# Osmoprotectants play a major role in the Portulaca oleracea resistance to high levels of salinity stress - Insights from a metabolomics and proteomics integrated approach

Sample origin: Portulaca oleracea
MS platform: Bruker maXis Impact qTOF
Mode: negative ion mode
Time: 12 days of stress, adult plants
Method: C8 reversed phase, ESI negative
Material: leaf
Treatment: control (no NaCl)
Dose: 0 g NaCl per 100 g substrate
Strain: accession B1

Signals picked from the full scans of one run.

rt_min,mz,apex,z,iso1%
0.71,235.9,1.6e3,-,-
0.74,502.9,1.3e4,-,-
0.76,277.0,1.7e3,-,-
0.76,959.8,1.4e3,1,85
0.76,132.0,8.6e2,-,-
0.76,786.9,5.8e2,-,-
0.77,386.9,3.3e4,-,-
0.77,729.9,2.2e3,-,-
0.77,728.9,2.1e3,-,-
0.77,844.9,2.0e3,1,84
0.77,732.9,1.3e3,1,51
0.77,902.8,1.1e3,1,60
0.77,787.4,8.3e2,-,-
0.77,273.0,1.3e5,1,23
0.77,500.9,3.2e4,-,-
0.77,502.9,2.3e4,1,32
0.77,115.0,1.3e4,1,14
0.77,614.9,8.2e3,1,61
0.77,616.9,7.8e3,1,47
0.77,843.9,1.7e3,-,-
0.77,845.4,1.3e3,1,73
0.77,957.8,1.0e3,-,-
0.77,902.3,1.0e3,1,72
0.77,133.0,9.4e2,-,-
0.77,901.3,9.2e2,-,-
0.77,303.9,8.9e2,-,-
0.77,958.3,8.3e2,-,-
0.78,159.0,3.0e4,1,12
0.78,501.9,1.8e4,-,-
0.78,388.9,1.4e4,1,25
0.78,131.0,4.3e3,-,-
0.78,730.9,3.2e3,1,54
0.78,958.8,1.6e3,-,-
0.78,844.4,1.1e3,-,-
0.78,959.3,9.9e2,-,-
0.78,788.9,7.7e2,-,-
0.78,900.8,6.2e2,-,-
0.78,387.9,1.3e4,-,-
0.78,901.8,1.0e3,-,-
0.78,619.9,8.5e2,-,-
0.78,472.9,8.2e2,-,-
0.79,842.9,8.0e2,-,-
0.82,440.9,2.7e3,-,-
0.83,227.0,2.8e3,-,-
0.83,326.9,3.2e3,-,-
0.83,394.9,3.2e3,-,-
0.83,242.9,3.0e3,-,-
0.83,310.9,1.9e3,-,-
0.83,378.9,1.0e3,-,-
0.83,328.9,8.9e2,-,-
0.84,410.9,3.0e3,-,-
0.84,264.9,2.1e3,-,-
0.84,412.9,1.1e3,-,-
0.84,244.9,7.1e2,-,-
0.85,280.9,3.8e3,-,-
0.85,516.8,9.7e2,-,-
0.85,396.9,8.0e2,-,-
0.85,548.8,7.0e2,-,-
0.85,129.0,8.1e3,-,-
0.85,113.0,5.8e3,-,-
0.85,364.9,3.1e3,-,-
0.85,296.9,3.0e3,-,-
0.85,380.8,2.3e3,-,-
0.85,432.9,1.7e3,-,-
0.85,448.8,1.6e3,-,-
0.85,348.9,1.5e3,-,-
0.85,532.8,1.1e3,-,-
0.85,464.8,1.1e3,-,-
0.85,616.8,8.8e2,-,-
0.85,366.9,6.6e2,-,-
0.86,196.9,1.8e3,-,-
0.88,207.0,9.9e2,-,-
0.88,235.9,7.5e2,-,-
0.91,225.1,2.4e3,-,-
0.92,179.1,1.8e3,-,-
0.92,132.0,3.6e3,-,-
0.93,439.1,8.0e2,-,-
0.94,333.1,1.7e4,1,9
0.94,259.0,5.3e3,-,-
0.95,79.0,2.7e4,-,-
0.95,357.0,2.2e3,-,-
0.95,431.0,1.3e3,-,-
0.95,194.9,5.1e3,-,-
0.95,292.9,4.6e3,-,-
0.95,390.9,1.9e3,-,-
0.95,488.9,8.2e2,-,-
0.95,455.0,7.4e2,-,-
0.96,176.9,2.0e3,-,-
0.98,187.0,7.6e3,-,-
1.00,97.0,4.1e4,-,-
1.00,99.0,1.5e3,-,-
1.00,195.1,1.3e3,-,-
1.00,103.9,1.3e3,-,-
1.00,453.1,5.7e2,-,-
1.01,89.0,1.2e5,1,2
1.01,231.9,4.8e3,-,-
1.01,277.0,4.1e3,-,-
1.01,291.1,3.8e3,-,-
1.01,355.1,1.6e3,-,-
1.01,235.0,1.1e3,-,-
1.01,133.0,1.1e3,-,-
1.01,119.9,1.1e3,-,-
1.01,202.9,1.0e3,-,-
1.01,276.0,1.0e3,-,-
1.01,427.1,8.9e2,-,-
1.01,307.0,1.8e3,-,-
1.01,295.0,1.4e3,-,-
1.02,87.9,6.1e3,-,-
1.02,185.0,2.5e3,-,-
1.02,187.9,2.4e3,-,-
1.02,397.1,1.5e3,-,-
1.02,351.9,9.8e2,-,-
1.02,290.1,7.8e2,-,-
1.02,209.0,2.2e4,1,7
1.02,232.9,8.2e2,-,-
1.03,191.0,2.7e3,-,-
1.04,245.0,5.4e3,-,-
1.04,165.0,7.6e2,-,-
1.05,89.0,1.7e3,-,-
1.05,85.0,1.3e3,-,-
1.05,179.1,1.9e3,-,-
1.05,149.0,7.0e2,-,-
1.06,223.0,1.2e3,-,-
1.08,517.1,8.3e2,-,-
1.10,355.1,8.0e2,-,-
1.13,129.0,8.8e2,-,-
1.17,105.0,6.8e2,-,-
1.18,565.0,2.1e3,-,-
1.18,179.1,9.7e2,-,-
1.19,283.1,3.5e3,-,-
1.19,484.0,1.3e3,-,-
1.20,377.1,7.7e2,-,-
1.21,341.1,3.9e4,1,10
1.21,387.1,1.1e4,1,13
1.21,431.1,6.5e3,1,18
1.21,313.1,3.3e3,-,-
1.21,439.1,1.6e3,-,-
1.21,683.2,1.1e3,-,-
1.21,113.0,8.8e2,-,-
1.21,515.1,8.2e2,-,-
1.24,173.0,1.4e3,-,-
1.28,149.0,7.0e2,-,-
1.31,281.0,6.0e2,-,-
1.33,313.1,9.3e2,-,-
1.44,289.0,1.4e3,-,-
1.44,87.0,7.7e2,-,-
1.44,319.9,1.0e3,-,-
1.45,133.0,6.2e4,-,-
1.46,89.0,2.1e3,-,-
1.46,115.0,2.2e4,1,4
1.47,134.0,2.4e3,-,-
1.48,275.0,7.2e2,-,-
1.51,173.0,1.3e3,-,-
1.51,191.0,4.4e3,-,-
1.59,89.0,6.1e2,-,-
1.61,281.1,1.4e3,-,-
1.61,549.2,8.4e2,-,-
1.64,89.0,7.3e2,-,-
1.69,503.2,8.3e2,-,-
1.70,549.2,1.2e3,-,-
1.76,145.0,1.1e3,-,-
1.77,101.0,7.6e2,-,-
1.83,97.0,8.7e2,-,-
1.85,89.0,1.1e3,-,-
1.92,297.1,6.5e2,-,-
2.50,97.0,7.2e2,-,-
2.55,407.0,7.6e2,-,-
2.55,129.0,4.9e3,-,-
2.55,405.0,4.4e3,-,-
2.56,111.0,3.8e4,1,4
2.56,87.0,7.7e3,-,-
2.56,436.0,3.8e3,-,-
2.56,383.0,1.6e3,-,-
2.56,85.0,4.5e3,-,-
2.56,101.0,6.9e2,-,-
2.57,191.0,1.2e5,1,5
2.57,173.0,4.6e3,-,-
2.57,421.0,1.2e3,-,-
2.58,147.0,8.8e2,-,-
2.59,131.0,1.6e3,-,-
2.60,437.0,1.1e3,-,-
2.77,203.0,3.4e3,-,-
2.80,297.1,7.2e2,-,-
2.90,97.0,5.6e2,-,-
3.14,97.0,6.4e2,-,-
3.40,117.0,6.8e2,-,-
3.51,113.0,6.9e2,-,-
3.58,97.0,6.9e2,-,-
3.66,166.1,7.3e2,-,-
4.72,113.0,7.9e2,-,-
5.06,513.1,1.1e3,-,-
5.34,645.2,7.0e2,-,-
5.67,645.2,6.4e2,-,-
5.77,113.0,6.5e2,-,-
5.77,309.1,8.8e2,-,-
5.89,401.1,5.7e2,-,-
5.97,301.1,1.2e3,-,-
6.15,434.1,1.3e3,-,-
6.20,113.0,7.5e2,-,-
6.26,200.1,6.0e2,-,-
